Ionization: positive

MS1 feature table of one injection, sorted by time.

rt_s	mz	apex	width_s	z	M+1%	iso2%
696	561.346	2.6e1	5	-	-	-
696	1149.429	2.2e1	6	-	-	-
697	635.154	7.9e1	6	1	33	49
697	539.265	6.6e1	4	-	-	-
697	633.158	5.1e1	4	-	-	-
697	570.210	2.6e1	6	-	-	-
697	1054.557	2.5e1	4	-	-	-
697	154.983	1.4e1	5	-	-	-
697	601.225	4.3e1	4	-	-	-
697	632.153	3.4e1	4	-	-	-
697	423.245	3.0e1	7	-	-	-
697	309.201	2.8e1	6	-	-	-
697	498.288	2.6e1	6	-	-	-
698	512.241	1.7e1	5	-	-	-
698	543.246	7.7e1	5	-	-	-
698	511.224	6.3e1	8	-	-	-
698	515.286	6.1e1	9	-	-	-
698	569.203	5.2e1	4	1	43	-
698	596.275	4.5e1	4	-	-	-
698	262.217	4.4e1	8	-	-	-
698	561.241	4.3e1	6	-	-	-
698	286.110	2.8e1	8	-	-	-
698	534.308	2.1e1	5	-	-	-
698	263.227	1.7e1	6	-	-	-
699	544.243	5.1e1	8	-	-	-
699	243.204	4.7e1	11	-	-	-
699	542.745	2.3e1	4	-	-	-
699	1082.460	1.6e1	4	-	-	-
699	597.263	6.8e1	12	-	-	-
699	471.193	4.8e1	3	-	-	-
699	128.957	1.8e1	7	-	-	-
699	677.328	1.6e1	5	-	-	-
700	569.197	4.9e1	5	1	46	-
700	543.745	4.5e1	9	-	-	-
700	311.013	2.8e1	7	-	-	-
700	335.240	5.7e1	3	-	-	-
701	143.962	2.3e1	9	-	-	-
701	158.002	2.0e1	4	-	-	-
702	113.970	3.2e1	7	-	-	-
703	653.182	2.0e1	4	-	-	-
